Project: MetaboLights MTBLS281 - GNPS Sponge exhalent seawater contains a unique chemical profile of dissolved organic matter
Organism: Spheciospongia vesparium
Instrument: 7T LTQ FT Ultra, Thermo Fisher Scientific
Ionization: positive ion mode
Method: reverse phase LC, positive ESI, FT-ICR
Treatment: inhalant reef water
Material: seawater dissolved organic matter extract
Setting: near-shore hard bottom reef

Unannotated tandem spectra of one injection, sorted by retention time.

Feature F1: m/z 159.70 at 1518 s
#ProductMz Abund
84.8748 20.19
90.8953 100.00
98.0327 7.48
100.0810 18.01
101.8728 22.73
105.1227 7.74
113.0500 14.58
114.1087 17.38
118.0668 8.11
130.9491 20.23
131.9846 8.96
140.8592 37.74
141.9556 59.04
145.1293 33.60

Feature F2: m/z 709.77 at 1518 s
#ProductMz Abund
225.2609 20.69
322.1293 20.46
383.0710 34.33
452.1575 18.59
507.5410 38.70
527.4016 26.54
546.0659 18.41
549.0590 30.62
609.7855 48.78
629.9113 22.52
664.5812 20.73
665.3027 36.79
673.2154 67.53
691.2918 100.00

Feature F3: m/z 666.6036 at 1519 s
#ProductMz Abund
389.0531 94.53
427.0542 71.97
449.2975 52.69
539.3244 100.00
563.1666 43.38
574.0961 67.68
579.4918 45.61
605.1427 50.83
607.3364 45.07
609.1763 46.14
620.3278 51.03
637.7524 58.98
648.5673 43.07
649.3247 42.97

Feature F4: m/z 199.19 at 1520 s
#ProductMz Abund
93.1049 20.60
96.0991 22.90
96.9916 20.11
111.0472 24.16
121.9853 18.08
126.0701 21.14
139.0479 22.58
151.1469 18.53
156.9851 30.25
163.9593 24.69
167.0919 21.43
170.0721 31.16
181.0190 100.00
183.9557 22.76

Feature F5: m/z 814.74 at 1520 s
#ProductMz Abund
396.0471 14.60
420.0080 11.93
423.9871 28.83
432.0522 12.32
453.2506 16.81
480.3553 10.72
602.4609 16.60
625.6917 14.01
736.0659 10.59
754.3914 100.00
755.0603 18.10
756.5527 20.35
778.4281 11.99
783.0530 19.74

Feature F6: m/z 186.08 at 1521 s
#ProductMz Abund
71.0253 2.85
83.9387 3.01
97.9457 2.97
114.1274 4.99
126.0396 26.56
127.0864 7.67
130.0340 5.59
137.9914 15.21
139.9851 8.45
142.0848 2.49
143.9585 27.10
158.0602 6.38
167.9677 100.00
169.0715 2.00

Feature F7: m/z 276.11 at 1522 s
#ProductMz Abund
150.0617 12.41
190.1419 12.77
203.1061 13.04
204.1492 12.74
216.1728 16.85
217.2127 10.54
218.1085 14.88
218.9395 12.63
230.0615 27.48
231.0514 14.71
232.2172 24.36
248.1575 27.46
256.7986 13.26
258.0929 100.00

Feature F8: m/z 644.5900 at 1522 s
#ProductMz Abund
321.2217 14.79
342.1976 27.91
398.4843 17.97
445.4189 17.72
512.2115 18.41
527.3124 23.90
533.3474 14.47
560.4204 15.01
563.4634 34.20
576.5670 15.73
612.1109 15.58
626.1339 100.00
627.2536 35.86
628.0927 20.62

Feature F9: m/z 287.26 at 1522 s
#ProductMz Abund
185.9698 8.93
213.1643 11.91
225.1714 10.44
227.0629 18.65
228.1220 15.73
229.2115 10.69
231.0822 16.54
242.1483 9.85
243.1416 15.73
245.1912 13.61
245.9897 12.09
259.2430 19.97
269.1036 100.00
270.1792 27.49

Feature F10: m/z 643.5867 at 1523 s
#ProductMz Abund
384.3246 39.79
395.1302 34.47
412.2398 26.56
538.0621 27.83
572.3405 28.03
576.4262 43.43
584.0716 33.20
585.3483 28.27
599.4849 43.09
600.1909 89.45
605.0482 31.30
615.5615 58.84
625.2840 100.00
626.2049 76.07

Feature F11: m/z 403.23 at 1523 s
#ProductMz Abund
272.8891 21.85
328.3713 5.04
328.9644 100.00
343.2627 3.54
344.2082 4.91
357.1146 5.98
358.1861 6.20
359.1378 8.29
361.1795 13.83
361.9095 3.21
367.0384 7.36
383.8718 4.45
385.2529 34.38
386.3241 5.23

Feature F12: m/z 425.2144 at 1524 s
#ProductMz Abund
226.2850 4.57
281.2067 3.70
294.3596 3.73
315.3767 3.71
363.3572 3.95
365.2251 100.00
366.0946 5.51
379.1057 7.03
381.1560 8.40
382.0903 6.13
383.4056 7.15
406.2831 11.13
407.0968 41.80
408.2478 6.57
